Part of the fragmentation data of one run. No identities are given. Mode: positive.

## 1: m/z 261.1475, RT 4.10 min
54.989   4
98.976   100
99.980   51
100.975   7
140.004   9
142.052   6
158.995   44
159.998   40
160.038   12
177.005   23
200.026   16
201.022   16
201.073   9
220.020   4
244.117   8

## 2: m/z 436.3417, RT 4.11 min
71.091   1
108.043   5
149.024   47
167.033   16
180.155   3
234.183   2
248.203   2
249.206   13
256.968   9
261.158   2
278.216   11
279.168   6
294.208   8
391.273   7
391.284   25
395.289   25
419.312   7
436.337   100

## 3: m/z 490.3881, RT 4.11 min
83.088   9
100.113   80
127.110   6
149.022   6
256.962   4
299.219   15
317.097   14
327.235   3
327.257   7
328.237   3
328.256   20
329.260   44
329.282   5
371.241   12
391.288   9
455.326   6
473.330   6
490.392   100

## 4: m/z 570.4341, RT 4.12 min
133.065   5
177.090   62
255.242   2
371.200   11
489.464   5
507.483   2
517.435   2
517.466   6
535.460   2
570.439   100

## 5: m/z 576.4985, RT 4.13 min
123.118   3
149.134   2
173.134   3
195.137   2
209.153   3
223.173   2
243.209   3
279.232   68
375.322   5
414.272   3
447.343   5
461.365   3
489.396   3
523.456   8
541.435   3
541.462   10
559.470   100
576.495   75

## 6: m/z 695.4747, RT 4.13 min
163.116   5
219.171   39
242.113   3
269.091   5
433.115   3
433.124   3
460.274   3
489.178   6
529.208   3
566.308   3
579.543   4
580.540   100
635.448   2
678.419   3
678.447   20
695.473   35

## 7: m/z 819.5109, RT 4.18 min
184.073   17
185.077   3
413.270   2
429.241   100
429.360   2
636.469   5
697.346   3
699.381   4
715.360   5
757.383   3
759.420   3
760.455   5
760.495   2
801.585   25

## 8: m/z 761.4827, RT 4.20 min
179.106   4
219.174   87
688.395   3
744.457   10
761.484   100

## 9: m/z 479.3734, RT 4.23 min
88.113   100
89.116   24
149.023   6
151.079   3
153.054   5
165.091   2
265.180   2
279.197   4
307.223   2
321.240   3
335.258   3
391.285   3
391.319   3
419.348   18
461.364   7
462.367   3

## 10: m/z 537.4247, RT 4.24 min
59.063   24
281.046   7
282.051   12
337.211   9
372.943   13
417.288   15
433.259   14
433.302   7
433.316   6
435.288   13
451.310   8
477.186   7
477.214   6
477.325   28
504.105   5
520.146   13
535.718   5
537.419   100

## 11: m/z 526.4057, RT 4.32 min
133.067   17
177.091   100
184.072   2
327.185   31
350.186   4
413.275   2
491.441   4
509.386   4

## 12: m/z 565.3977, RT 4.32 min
133.103   7
145.100   8
185.102   5
191.145   4
195.125   5
199.147   4
203.144   4
209.130   8
211.150   5
215.142   4
265.192   4
283.211   9
356.938   10
361.243   5
427.300   10
485.339   28
507.262   8
565.401   100

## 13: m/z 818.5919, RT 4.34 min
184.072   11
678.481   1
800.580   14
815.967   1
818.587   100

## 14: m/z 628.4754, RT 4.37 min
119.085   2
133.064   3
177.091   29
223.062   2
266.996   1
281.051   2
355.070   5
355.282   4
371.102   6
415.233   5
439.372   3
445.116   1
467.407   6
485.350   2
587.407   1
611.427   10
611.483   2
628.477   100

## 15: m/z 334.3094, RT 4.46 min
125.132   2
127.113   2
159.119   2
201.146   8
216.952   2
243.232   2
245.229   2
256.160   2
256.964   14
274.979   14
281.242   2
299.154   2
299.188   9
299.222   31
299.248   2
317.235   12
317.280   5
334.308   100

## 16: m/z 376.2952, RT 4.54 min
201.148   9
256.969   42
259.173   2
267.263   2
274.968   15
316.005   10
341.227   4
341.244   12
341.281   5
341.306   21
359.311   17
374.268   6
374.287   6
376.295   100

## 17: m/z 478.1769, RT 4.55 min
73.049   12
88.113   100
207.031   28
221.085   11
223.064   23
225.041   6
239.090   7
267.003   13
268.975   5
281.053   60
285.011   7
297.081   31
299.061   29
355.065   21
355.077   53
371.104   99
461.180   14
478.180   32

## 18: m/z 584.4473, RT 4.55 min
133.067   6
133.088   3
177.091   77
247.005   13
315.189   12
371.210   10
437.315   4
441.313   17
549.411   8
584.454   100

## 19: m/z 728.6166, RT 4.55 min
113.133   3
149.023   30
167.035   10
261.148   5
279.160   11
391.285   100

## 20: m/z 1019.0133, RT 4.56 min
343.352   4
344.351   100
681.685   82
1019.022   15

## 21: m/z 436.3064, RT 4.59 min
98.974   2
127.145   2
149.024   11
153.053   2
275.161   3
293.175   2
296.197   2
352.259   2
372.256   4
374.269   8
376.288   45
391.291   5
394.301   14
394.325   2
418.342   3
419.313   12
419.378   2
436.311   100

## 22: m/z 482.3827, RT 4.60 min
89.062   19
133.066   7
133.086   23
149.046   8
177.091   54
177.110   7
195.122   2
225.055   5
239.151   4
283.142   7
283.176   100
441.300   15
447.411   11
465.377   60
465.402   10
465.427   13

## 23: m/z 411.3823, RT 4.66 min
67.057   12
88.111   7
97.103   12
109.103   63
150.029   14
151.027   6
323.010   13
351.267   9
351.333   18
394.300   5
411.378   100

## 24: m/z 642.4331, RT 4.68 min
105.072   3
119.085   21
239.236   11
279.118   3
367.291   5
385.294   26
453.136   2
487.335   10
505.354   26
509.182   13
512.194   2
513.187   7
625.316   25
625.414   100
625.457   5
642.430   35

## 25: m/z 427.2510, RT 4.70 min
164.985   11
179.001   17
180.978   10
194.993   13
196.972   2
210.992   4
247.062   5
261.078   4
263.053   4
279.055   3
296.986   1
329.142   1
364.972   1
427.251   100

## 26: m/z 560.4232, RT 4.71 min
88.114   29
235.244   1
355.291   1
355.303   2
371.238   1
398.331   1
413.281   3
441.313   5
441.341   2
479.422   3
525.442   4
543.422   4
560.418   100

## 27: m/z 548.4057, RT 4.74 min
155.008   1
376.392   20
394.405   16
474.373   5
530.378   4
530.405   8
548.403   100

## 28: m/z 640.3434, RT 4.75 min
223.052   3
224.055   3
272.209   3
279.114   3
280.118   4
335.176   3
336.180   4
337.182   4
454.126   6
455.129   7
509.185   3
510.189   18
511.191   28
566.250   8
567.253   28
622.312   9
623.313   100
640.340   14

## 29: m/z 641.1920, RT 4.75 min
280.118   2
336.181   2
455.129   5
456.128   3
510.185   5
511.190   16
512.192   16
567.251   9
568.255   14
623.317   28
624.319   100

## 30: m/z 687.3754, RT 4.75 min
184.074   3
627.316   100
645.328   78
646.298   34
687.370   9

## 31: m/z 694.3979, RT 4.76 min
74.098   11
184.072   2
253.254   2
279.103   1
509.194   6
565.245   3
577.661   1
577.705   1
579.536   49
621.304   19
677.488   2
692.156   1
694.398   100

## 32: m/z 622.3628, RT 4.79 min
215.143   5
223.052   17
224.056   9
271.207   9
272.210   11
279.115   16
280.119   13
335.178   12
336.182   16
398.064   5
433.152   4
434.158   6
453.122   17
454.127   28
509.186   38
510.190   100
565.247   13
566.252   73

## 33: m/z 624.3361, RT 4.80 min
223.052   13
224.055   12
225.059   12
279.118   11
280.121   15
281.121   11
336.179   8
337.184   12
435.156   13
436.162   10
454.126   11
455.128   26
456.129   26
510.180   21
511.189   76
512.194   100
567.251   32
568.260   93

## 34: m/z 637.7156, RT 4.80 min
223.052   5
271.205   3
279.115   5
335.177   6
453.121   10
509.184   34
565.246   22
621.310   100

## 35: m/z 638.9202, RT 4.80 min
215.143   4
223.052   13
271.205   9
279.115   13
335.178   15
397.060   4
433.154   3
453.123   22
509.185   68
510.187   2
565.248   47
566.253   2
621.308   100
622.318   15

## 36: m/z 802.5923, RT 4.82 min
184.074   21
185.080   2
643.293   4
644.293   24
719.279   4
784.580   100
785.329   3
802.587   44

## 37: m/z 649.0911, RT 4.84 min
215.143   7
223.050   14
243.171   9
271.202   32
279.115   25
297.129   12
321.024   7
335.179   14
377.089   7
397.059   24
433.136   5
433.161   14
440.928   6
453.121   58
509.184   100
565.240   27
619.316   7
621.304   69

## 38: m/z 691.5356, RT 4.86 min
69.046   1
71.062   1
184.073   35
369.352   1
413.271   1
631.315   1
673.530   1
691.538   100

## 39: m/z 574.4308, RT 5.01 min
88.113   12
155.147   2
355.283   3
356.279   6
383.320   11
384.315   13
384.327   5
385.321   9
412.353   4
413.293   5
413.338   5
427.303   8
441.314   6
455.323   3
455.336   16
455.351   3
557.457   7
574.435   100

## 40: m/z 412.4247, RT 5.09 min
59.064   96
88.114   6
100.116   8
133.106   2
395.387   63
412.426   100

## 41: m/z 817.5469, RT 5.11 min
163.111   6
179.106   13
219.173   27
308.127   2
346.176   2
364.188   6
470.226   14
503.294   4
526.292   13
576.271   4
582.352   7
632.332   14
688.393   39
713.484   2
744.455   24
757.542   3
800.516   17
817.546   100

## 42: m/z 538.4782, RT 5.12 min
85.030   4
207.030   2
223.064   4
266.994   2
281.052   11
282.045   2
297.066   2
341.018   3
355.074   11
355.090   2
357.101   4
361.194   2
371.112   2
429.074   3
429.093   5
479.301   2
479.398   3
538.482   100

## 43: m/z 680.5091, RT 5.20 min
59.063   7
184.073   22
185.077   7
186.077   3
607.388   1
621.309   1
663.454   2
680.514   100

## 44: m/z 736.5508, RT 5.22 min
184.072   23
500.469   4
518.502   4
540.473   44
553.485   3
595.451   3
595.466   4
664.464   22
676.224   3
677.493   3
678.507   100
719.518   4
723.542   15
736.559   23

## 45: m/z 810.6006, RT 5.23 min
125.001   1
184.072   24
723.526   2
723.538   3
724.547   4
725.569   4
728.019   2
750.519   5
751.538   2
752.514   2
752.538   6
779.473   2
792.588   59
792.657   3
810.597   100

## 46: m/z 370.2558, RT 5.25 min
86.099   5
91.056   1
118.924   4
136.925   2
136.933   2
162.945   29
166.067   3
180.957   10
184.074   1
184.082   1
222.018   4
239.137   3
240.031   7
252.149   2
262.254   18
352.240   2
361.255   20
370.260   100

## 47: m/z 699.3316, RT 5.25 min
184.079   4
360.212   16
639.162   100
657.158   43

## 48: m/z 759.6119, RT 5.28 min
184.073   28
701.558   100
759.607   13

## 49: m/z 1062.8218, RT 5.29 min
184.074   14
540.479   8
664.456   8
665.471   3
701.556   100
723.539   92
724.541   12
898.512   6
1002.453   2
1062.823   62

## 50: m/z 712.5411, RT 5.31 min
59.064   1
184.073   21
518.496   1
528.470   2
529.477   7
540.477   15
653.469   13
664.467   22
677.491   3
683.011   1
683.557   2
695.512   7
700.471   1
700.547   1
701.560   61
702.563   2
712.543   100

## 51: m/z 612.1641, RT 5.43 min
207.033   13
209.019   6
223.064   20
267.001   15
281.052   79
297.081   46
299.065   25
355.070   95
357.044   6
371.103   17
373.084   11
400.990   19
487.053   15
595.123   16
595.144   8
595.355   19
595.371   6
612.166   100

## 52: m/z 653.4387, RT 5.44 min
59.061   2
119.085   34
262.983   3
529.453   16
585.196   2
595.481   7
595.513   3
653.434   100

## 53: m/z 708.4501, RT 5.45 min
59.067   8
86.098   13
88.115   84
124.999   15
184.074   95
250.240   16
259.207   11
280.261   15
346.015   16
488.471   45
488.500   48
506.494   100
668.405   40
668.456   11
678.990   49
679.018   46
690.596   23
691.353   12

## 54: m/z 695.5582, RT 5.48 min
86.097   1
155.018   1
184.075   2
219.176   1
506.490   1
512.499   16
579.541   1
580.541   37
636.491   29
695.566   100

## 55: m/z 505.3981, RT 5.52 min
59.063   82
157.099   3
378.975   2
469.400   4
505.398   100

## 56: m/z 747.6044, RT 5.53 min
184.073   45
465.363   1
491.367   1
558.508   1
575.502   4
689.557   24
689.596   2
729.567   1
729.598   3
730.512   1
730.552   3
741.565   1
742.562   2
747.600   100

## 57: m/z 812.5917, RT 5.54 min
184.073   12
752.508   7
752.532   2
754.536   100
794.599   9
812.597   22

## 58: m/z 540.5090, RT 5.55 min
59.064   31
59.072   7
88.110   3
133.082   4
172.089   7
327.195   16
523.383   17
523.413   12
540.503   100

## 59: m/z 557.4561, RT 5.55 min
59.063   100
149.134   4
167.132   4
465.308   15

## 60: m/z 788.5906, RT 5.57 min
184.072   13
730.535   100
788.584   25

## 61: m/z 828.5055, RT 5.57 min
184.073   11
185.076   1
450.297   1
502.326   2
600.290   1
645.477   2
768.486   5
769.466   3
769.487   1
770.506   3
810.591   55
828.514   100

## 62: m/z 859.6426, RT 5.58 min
413.265   100
469.332   33
623.510   4

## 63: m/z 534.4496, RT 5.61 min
88.114   100
113.064   3
165.165   3
191.104   3
397.036   8
415.056   5
427.091   11
439.117   5
439.130   15
457.149   6
493.351   4
499.378   3
517.252   5
534.456   89

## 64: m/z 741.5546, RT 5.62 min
146.981   1
184.073   5
350.341   2
351.337   2
360.256   2
558.454   3
558.488   14
600.502   1
644.495   3
655.346   1
682.423   6
682.478   18
682.509   1
706.531   1
723.496   1
723.527   2
730.530   3
741.547   100

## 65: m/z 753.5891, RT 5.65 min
146.982   2
184.073   34
185.075   1
413.268   2
547.479   1
548.478   5
569.446   3
570.458   12
574.540   1
693.436   2
693.480   1
694.453   19
731.555   1
736.446   1
736.578   1
749.541   1
753.584   100

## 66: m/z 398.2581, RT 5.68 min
125.006   5
162.944   3
163.018   6
293.178   5
293.189   2
311.186   5
319.197   100
320.197   34
337.209   21
338.974   19

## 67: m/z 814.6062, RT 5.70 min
184.073   13
631.468   3
755.461   4
756.553   100
814.602   17

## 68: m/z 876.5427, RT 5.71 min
146.985   1
595.482   1
599.501   1
693.487   11
693.528   1
778.535   11
817.465   14
817.498   7
817.546   3
858.602   8
876.541   100

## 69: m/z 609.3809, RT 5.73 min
59.063   9
59.072   1
439.212   2
507.247   2
609.376   100

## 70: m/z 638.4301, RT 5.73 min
88.113   3
223.048   4
279.111   5
335.174   4
453.122   7
509.186   21
565.249   16
621.309   100
638.433   9

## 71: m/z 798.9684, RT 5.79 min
149.024   5
184.074   100
185.078   5
186.080   4
279.153   7
391.287   24
756.541   36
756.593   7
757.567   7
768.534   15
780.547   79
780.588   11
781.520   11
781.559   43
781.592   11
782.569   47

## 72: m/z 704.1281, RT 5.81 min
86.099   3
125.001   5
184.074   100
685.563   4

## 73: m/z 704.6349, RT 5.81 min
86.099   3
125.001   7
184.074   100
184.963   4
185.077   46
686.568   15
702.319   9

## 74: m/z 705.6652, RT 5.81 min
125.000   3
184.074   100
185.077   50
186.078   24
687.569   8
703.315   4

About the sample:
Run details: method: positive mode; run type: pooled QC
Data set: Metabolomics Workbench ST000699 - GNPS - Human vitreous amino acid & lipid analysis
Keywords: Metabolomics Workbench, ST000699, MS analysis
